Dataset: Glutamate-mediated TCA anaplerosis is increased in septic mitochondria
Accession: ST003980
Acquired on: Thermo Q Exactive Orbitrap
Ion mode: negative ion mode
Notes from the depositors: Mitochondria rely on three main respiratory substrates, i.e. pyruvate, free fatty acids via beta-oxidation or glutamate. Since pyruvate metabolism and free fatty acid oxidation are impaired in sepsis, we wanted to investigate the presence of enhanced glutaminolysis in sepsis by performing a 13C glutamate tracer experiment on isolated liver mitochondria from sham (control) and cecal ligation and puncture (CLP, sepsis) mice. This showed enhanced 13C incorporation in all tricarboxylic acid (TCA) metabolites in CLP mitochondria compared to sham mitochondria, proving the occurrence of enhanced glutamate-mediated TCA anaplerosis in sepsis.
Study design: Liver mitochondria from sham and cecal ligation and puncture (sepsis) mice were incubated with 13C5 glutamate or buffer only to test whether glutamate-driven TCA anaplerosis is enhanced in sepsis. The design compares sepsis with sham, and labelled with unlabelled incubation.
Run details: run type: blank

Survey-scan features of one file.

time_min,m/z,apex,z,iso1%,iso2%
27.79,299.235,1.7e6,1,18,-
27.79,194.083,3.5e5,-,-,-
27.79,349.250,2.6e5,-,-,-
27.79,447.272,2.3e5,-,-,-
27.79,370.261,1.7e5,-,-,-
27.79,235.138,1.6e5,-,-,-
27.79,352.214,1.6e5,-,-,-
27.81,359.235,2.5e5,-,-,-
27.81,251.166,2.0e5,-,-,-
27.81,447.136,2.0e5,-,-,-
27.81,324.255,1.2e5,-,-,-
27.82,306.208,2.4e5,-,-,-
27.83,300.219,4.7e5,-,-,-
27.83,360.240,2.7e5,1,23,-
27.83,366.272,2.0e5,-,-,-
27.83,361.031,1.1e5,-,-,-
27.84,169.124,2.1e5,-,-,-
27.85,248.081,2.6e5,-,-,-
27.85,299.082,2.5e5,-,-,-
27.86,324.292,3.1e5,1,22,-
27.86,239.060,2.8e5,-,-,-
27.86,281.177,1.4e5,-,-,-
27.87,235.135,2.1e6,1,14,-
27.87,211.135,4.8e5,-,-,-
27.87,213.075,1.4e5,-,-,-
27.88,263.166,2.6e5,1,17,-
27.88,283.204,1.8e5,-,-,-
27.88,238.182,1.6e5,-,-,-
27.88,365.246,1.5e5,-,-,-
27.88,323.271,1.2e5,-,-,-
27.90,227.214,4.5e5,1,16,-
27.90,329.245,4.3e5,-,-,-
27.91,270.208,3.7e5,1,17,-
27.91,343.213,2.3e5,1,22,-
27.91,252.161,1.1e5,-,-,-
27.92,335.271,2.0e5,1,26,-
27.92,198.150,1.6e5,-,-,-
27.94,281.188,1.2e5,-,-,-
27.94,262.182,1.1e5,-,-,-
27.98,419.293,4.8e5,1,30,-
27.98,320.201,2.6e5,-,-,-
27.98,183.139,1.8e5,-,-,-
27.98,330.229,1.1e5,-,-,-
27.98,255.197,1.1e5,-,-,-
27.99,344.245,1.9e6,1,19,-
27.99,365.268,9.5e5,-,-,-
27.99,342.229,3.7e5,1,23,-
27.99,494.398,2.8e5,-,-,-
27.99,417.335,1.8e5,-,-,-
28.00,317.245,6.1e5,1,19,-
28.00,257.224,5.5e5,1,14,-
28.00,226.182,2.8e5,-,-,-
28.00,351.182,2.1e5,-,-,-
28.00,314.198,1.6e5,-,-,-
28.01,467.351,6.2e5,-,-,-
28.01,362.282,2.3e5,1,21,-
28.01,353.245,1.7e5,-,-,-
28.02,157.107,2.2e5,-,-,-
28.02,100.077,1.5e5,-,-,-
28.02,443.306,1.4e5,-,-,-
28.04,298.203,1.2e6,1,18,-
28.04,515.408,5.4e5,1,26,-
28.04,298.164,5.3e5,1,13,-
28.04,488.408,2.7e5,1,33,-
28.04,468.354,1.9e5,-,-,-
28.04,389.303,1.6e5,-,-,-
28.04,448.192,1.5e5,-,-,-
28.04,438.210,1.3e5,-,-,-
28.04,213.075,1.3e5,-,-,-
28.05,483.343,2.2e6,1,26,4
28.05,126.129,1.4e6,1,10,-
28.05,461.361,5.3e5,1,31,-
28.05,284.185,4.0e5,-,-,-
28.05,434.176,3.1e5,-,-,-
28.05,476.187,3.1e5,1,32,-
28.05,356.206,3.1e5,-,-,-
28.05,315.154,3.0e5,-,-,-
28.05,513.392,2.2e5,1,35,-
28.05,576.468,2.1e5,1,42,-
28.05,514.449,1.7e5,-,-,-
28.05,638.512,1.4e5,-,-,-
28.05,366.188,1.3e5,-,-,-
28.05,736.506,1.3e5,-,-,-
28.06,565.346,7.9e5,1,31,-
28.06,562.452,7.1e5,1,35,-
28.06,412.269,4.9e5,1,27,-
28.06,531.403,4.0e5,1,35,-
28.06,352.172,3.4e5,-,-,-
28.06,380.168,2.4e5,-,-,-
28.06,536.431,2.1e5,1,38,-
28.06,383.256,2.0e5,-,-,-
28.06,241.073,1.9e5,-,-,-
28.06,406.181,1.8e5,-,-,-
28.06,494.273,1.5e5,-,-,-
28.06,417.277,1.3e5,-,-,-
28.06,362.255,1.1e5,-,-,-
28.07,325.149,2.8e5,-,-,-
28.07,288.136,2.1e5,-,-,-
28.07,172.135,2.0e5,-,-,-
28.07,570.487,1.5e5,-,-,-
28.07,357.240,1.3e5,-,-,-
28.08,292.156,1.5e5,-,-,-
28.09,361.250,1.4e5,-,-,-
28.09,220.171,1.1e5,-,-,-
28.10,356.245,2.9e5,1,19,-
28.11,280.193,9.1e5,1,16,-
28.11,395.245,4.1e5,1,29,-
28.11,285.208,2.0e5,-,-,-
28.11,362.246,1.2e5,-,-,-
28.11,287.224,1.1e5,-,-,-
28.12,250.182,2.2e5,-,-,-
28.12,180.103,1.6e5,-,-,-
28.12,341.180,1.5e5,-,-,-
28.12,213.075,1.3e5,-,-,-
28.13,284.224,3.1e5,-,-,-
28.13,277.145,3.0e5,-,-,-
28.13,351.302,1.8e5,-,-,-
28.14,337.287,2.8e6,1,21,-
28.14,290.177,5.1e5,1,20,-
28.14,285.117,3.2e5,-,-,-
28.14,254.213,1.8e5,-,-,-
28.14,236.094,1.5e5,-,-,-
28.15,315.266,1.3e6,1,18,-
28.15,365.246,4.1e5,1,26,-
28.15,233.155,2.4e5,-,-,-
28.15,309.120,1.6e5,-,-,-
28.16,206.156,1.1e6,1,14,-
28.16,340.306,1.9e5,-,-,-
28.16,435.288,1.6e5,-,-,-
28.16,755.059,1.3e5,-,-,-
28.17,193.124,9.0e5,1,10,-
28.18,395.366,2.0e5,-,-,-
28.18,141.020,1.1e5,-,-,-
28.20,242.140,3.8e5,1,13,-
28.21,313.250,1.6e5,-,-,-
28.22,143.072,2.8e5,-,-,-
28.22,293.188,2.0e5,-,-,-
28.23,281.224,3.3e5,-,-,-
28.24,341.245,1.4e5,-,-,-
28.25,297.219,7.7e5,1,19,-
28.26,292.193,1.8e5,-,-,-
28.26,198.187,1.4e5,-,-,-
28.27,381.277,1.6e6,1,20,-
28.27,171.139,1.1e6,1,11,-
28.27,241.182,5.0e5,1,16,-
28.27,299.027,2.5e5,-,-,-
28.27,369.277,1.5e5,-,-,-
28.27,255.161,1.4e5,-,-,-
28.28,357.175,1.9e5,-,-,-
28.28,359.048,1.6e5,-,-,-
28.28,312.219,1.4e5,-,-,-
28.28,275.166,1.2e5,-,-,-
28.28,229.181,1.2e5,-,-,-
28.29,359.185,4.2e5,1,23,-
28.30,312.266,2.7e5,1,17,-
28.30,299.164,1.5e5,-,-,-
28.30,368.245,1.4e5,-,-,-
28.30,511.319,1.3e5,-,-,-
28.30,240.209,1.1e5,-,-,-
28.31,408.311,3.9e5,1,23,-
28.31,253.182,1.6e5,-,-,-
28.31,230.156,1.5e5,-,-,-
28.31,212.070,1.1e5,-,-,-
28.32,271.192,8.6e5,1,17,-
28.32,335.271,1.9e5,-,-,-
28.33,387.243,1.1e5,-,-,-
28.34,409.215,1.1e5,-,-,-
28.35,351.266,5.9e5,1,24,-
28.35,279.245,5.3e5,1,23,-
28.35,269.132,2.2e5,-,-,-
28.35,352.250,2.0e5,-,-,-
28.35,353.180,1.7e5,-,-,-
28.36,224.166,5.3e5,1,14,-
28.36,281.107,1.3e5,-,-,-
28.36,415.319,1.2e5,-,-,-
28.36,308.224,1.2e5,-,-,-
28.36,412.272,1.2e5,-,-,-
28.37,248.081,1.8e6,-,-,-
28.37,309.255,1.3e5,-,-,-
28.38,255.226,3.5e5,-,-,-
28.38,573.351,1.8e5,-,-,-
28.38,213.075,1.7e5,-,-,-
28.38,123.012,1.4e5,-,-,-
28.38,173.938,1.2e5,-,-,-
28.39,491.348,1.3e6,1,30,-
28.39,192.140,9.5e5,1,13,-
28.39,741.617,3.6e5,1,47,-
28.39,337.250,3.2e5,1,25,-
28.39,254.213,2.9e5,-,-,-
28.39,819.691,1.7e5,1,57,-
28.39,841.673,1.5e5,-,-,-
28.39,445.322,1.1e5,-,-,-
28.40,243.197,2.3e5,-,-,-
28.41,172.135,1.1e6,1,12,-
28.41,364.211,8.5e5,1,25,-
28.41,212.166,3.0e5,-,-,-
28.41,182.155,2.1e5,-,-,-
28.41,714.540,1.7e5,-,-,-
28.41,692.558,1.7e5,-,-,-
28.41,687.566,1.2e5,-,-,-
28.42,358.261,4.2e5,1,19,-
28.42,441.335,2.7e5,-,-,-
28.42,463.319,2.3e5,1,30,-
28.42,279.208,2.2e5,-,-,-
28.42,614.483,2.1e5,1,33,-
28.42,338.234,1.9e5,-,-,-
28.42,403.298,1.8e5,-,-,-
28.42,446.215,1.6e5,-,-,-
28.42,401.340,3.9e5,1,25,-
28.42,315.138,1.9e5,-,-,-
28.42,333.219,1.2e5,-,-,-
28.43,277.145,1.2e6,1,18,-
28.43,215.166,3.7e5,-,-,-
28.43,226.182,3.3e5,-,-,-
28.43,308.201,3.2e5,-,-,-
28.43,366.197,2.5e5,-,-,-
28.43,310.198,1.1e5,-,-,-
28.44,341.318,2.3e5,-,-,-
28.44,698.376,2.1e5,1,38,-
28.44,359.256,1.9e5,-,-,-
28.45,519.151,3.5e5,1,25,-
28.45,213.075,1.4e5,-,-,-
28.45,348.219,1.2e5,-,-,-
28.45,626.320,1.2e5,-,-,-
28.46,458.406,2.5e5,-,-,-
28.46,250.146,1.4e5,-,-,-
28.46,311.133,1.4e5,-,-,-
28.47,497.169,1.5e6,-,-,-
28.47,257.240,9.4e5,-,-,-
28.47,353.282,3.8e5,-,-,-
28.47,499.164,1.3e5,-,-,-
28.48,449.265,1.2e5,-,-,-
28.49,367.261,1.9e6,1,21,-
28.49,249.154,5.4e5,-,-,-
28.49,276.198,1.7e5,-,-,-
28.49,208.098,1.6e5,-,-,-
28.50,498.172,4.1e5,-,-,-
28.50,250.182,1.8e5,-,-,-
28.50,653.621,1.3e5,-,-,-
28.51,320.209,1.9e5,-,-,-
28.52,419.240,1.3e6,1,22,-
28.52,445.201,7.9e5,1,24,-
28.52,255.226,7.3e5,-,-,-
28.52,421.156,2.0e5,-,-,-
28.52,255.221,1.6e5,-,-,-
28.52,501.244,1.2e5,-,-,-
28.53,288.219,3.4e5,-,-,-
28.53,397.109,2.6e5,1,30,-
28.53,344.224,1.4e5,-,-,-
28.54,255.161,3.3e5,-,-,-
28.54,320.224,3.0e5,-,-,-
28.54,350.234,1.2e5,-,-,-
28.55,457.402,8.2e5,-,-,-
28.55,441.335,3.2e5,1,32,-
28.55,311.224,2.7e5,-,-,-
28.55,283.240,1.7e5,-,-,-
28.55,357.277,1.1e5,-,-,-
28.56,220.084,2.2e5,-,-,-
28.58,255.240,5.5e5,-,-,-
28.58,281.176,1.9e5,-,-,-
28.58,213.075,1.5e5,-,-,-
28.58,339.244,1.2e5,-,-,-
28.59,311.308,3.4e5,1,22,-
28.59,248.583,2.8e5,-,-,-
28.60,315.138,2.1e5,-,-,-
28.60,360.240,1.5e5,-,-,-
28.60,369.241,1.3e5,-,-,-
28.60,687.566,1.1e5,-,-,-
28.61,255.227,8.6e5,-,-,-
28.61,491.348,5.5e5,-,-,-
28.61,308.224,4.6e5,1,26,-
28.61,285.208,3.0e5,-,-,-
28.61,741.617,2.8e5,1,45,-
28.61,327.218,1.7e5,-,-,-
28.61,433.358,1.4e5,-,-,-
28.61,336.195,1.3e5,-,-,-
28.62,255.241,7.1e5,-,-,-
28.62,257.177,2.5e5,-,-,-
28.62,340.211,2.4e5,-,-,-
28.64,299.271,4.2e5,1,24,-
28.64,309.242,4.0e5,1,23,-
28.64,437.326,2.0e5,-,-,-
28.64,214.145,1.8e5,-,-,-
28.64,345.277,1.6e5,-,-,-
28.64,381.263,1.4e5,-,-,-
28.64,414.360,1.3e5,-,-,-
28.65,367.261,2.8e6,1,22,-
28.65,279.208,1.0e6,1,19,-
28.65,255.227,9.6e5,-,-,-
28.65,255.228,8.2e5,-,-,-
28.65,223.182,2.8e5,-,-,-
28.65,413.303,2.4e5,1,29,-
28.65,168.103,2.2e5,-,-,-
28.65,148.053,1.9e5,-,-,-
28.65,313.192,1.8e5,-,-,-
28.65,399.266,1.4e5,-,-,-
28.65,184.008,1.4e5,-,-,-
28.65,389.259,1.3e5,-,-,-
28.65,293.188,1.3e5,-,-,-
28.65,300.219,1.2e5,-,-,-
28.65,130.956,1.1e5,-,-,-
28.66,257.240,1.7e6,-,-,-
28.66,309.154,1.3e6,1,19,-
28.66,323.221,2.7e5,-,-,-
28.66,357.240,2.2e5,-,-,-
28.66,479.314,2.1e5,1,28,-
28.66,553.460,1.5e5,1,44,-
28.66,213.075,1.1e5,-,-,-
28.67,353.282,4.5e5,1,24,-
28.67,255.198,3.6e5,-,-,-
28.67,321.135,1.6e5,-,-,-
28.67,449.265,1.5e5,-,-,-
28.67,333.196,1.3e5,-,-,-
28.68,276.161,6.2e5,1,17,-
28.68,351.222,1.7e5,-,-,-
28.69,533.457,9.8e5,-,-,-
28.69,204.176,5.3e5,1,14,-
28.69,283.192,1.5e5,-,-,-
28.69,309.208,1.4e5,-,-,-
28.69,358.164,1.2e5,-,-,-
28.70,359.292,2.5e5,-,-,-
28.70,150.002,2.4e5,-,-,-
28.70,467.351,1.8e5,-,-,-
28.70,263.213,1.4e5,-,-,-
28.70,377.230,1.2e5,-,-,-
28.70,302.234,1.6e6,1,19,-
28.70,615.459,2.4e5,1,48,-
28.70,183.139,1.9e5,-,-,-
28.70,615.540,1.4e5,-,-,-
28.71,338.235,1.4e5,-,-,-
28.72,534.460,3.4e5,1,23,-
28.72,601.525,2.7e5,-,-,-
28.73,140.108,5.7e5,-,-,-
28.73,266.213,3.4e5,-,-,-
28.73,355.196,1.6e5,-,-,-
28.73,256.231,1.2e5,-,-,-
28.74,367.298,1.9e5,-,-,-
28.74,277.145,1.3e5,-,-,-
28.75,134.047,1.2e6,-,-,-
28.75,298.203,5.7e5,-,-,-
28.75,512.478,4.1e5,1,17,-
28.75,281.224,2.8e5,1,21,-
28.75,108.996,2.4e5,-,-,-
28.75,539.506,2.3e5,-,-,-
28.75,287.224,2.2e5,-,-,-
28.75,427.319,1.9e5,-,-,-
28.75,320.201,1.8e5,-,-,-
28.75,339.244,1.4e5,-,-,-
28.76,253.143,1.3e6,1,14,-
28.76,331.240,1.7e5,-,-,-
28.76,371.292,1.5e5,-,-,-
28.76,449.362,1.4e5,-,-,-
28.76,325.152,1.2e5,-,-,-
28.77,511.185,1.3e5,-,-,-
28.78,587.509,1.1e6,-,-,-
28.78,511.475,1.0e6,-,-,-
28.78,265.130,4.1e5,-,-,-
28.78,252.198,3.6e5,-,-,-
28.78,335.146,1.4e5,-,-,-
28.78,330.229,1.2e5,-,-,-
28.79,344.245,5.7e5,1,20,-
28.80,249.150,2.8e6,1,19,-
28.80,257.240,1.5e6,-,-,-
28.80,248.166,1.1e6,1,17,-
28.80,294.172,1.3e5,-,-,-
28.81,384.240,4.5e5,1,23,-
28.81,284.224,3.3e5,-,-,-
28.81,561.488,1.9e5,1,43,-
28.81,602.528,1.3e5,-,-,-
28.82,192.140,2.2e5,-,-,-
28.82,460.332,1.4e5,-,-,-
28.82,85.030,1.1e5,-,-,-
28.83,295.138,5.7e5,1,18,-
28.83,371.329,5.0e5,1,25,-
28.83,288.219,2.2e5,-,-,-
28.83,371.191,1.6e5,-,-,-
28.83,264.165,1.5e5,-,-,-
28.85,424.356,1.9e5,-,-,-
28.85,328.250,1.6e5,-,-,-
28.85,213.075,1.5e5,-,-,-
28.85,335.271,1.3e5,-,-,-
28.86,212.166,6.9e5,1,14,-
28.86,588.512,4.3e5,-,-,-
28.86,529.449,1.6e5,-,-,-
28.86,203.129,1.1e5,-,-,-
28.87,309.256,1.2e6,-,-,-
28.87,268.229,1.6e5,-,-,-
28.87,484.377,1.5e5,-,-,-
28.88,125.097,8.4e5,1,8,-
28.88,313.239,2.7e5,-,-,-
28.88,385.272,1.9e5,-,-,-
28.88,285.201,1.6e5,-,-,-
28.88,341.180,1.3e5,-,-,-
28.88,455.387,1.2e5,-,-,-
28.89,265.229,1.6e5,-,-,-
28.90,310.259,2.4e5,-,-,-
28.90,540.465,1.3e5,-,-,-
28.91,220.171,1.3e5,-,-,-
28.91,439.319,1.2e5,-,-,-
28.92,317.140,2.9e5,-,-,-
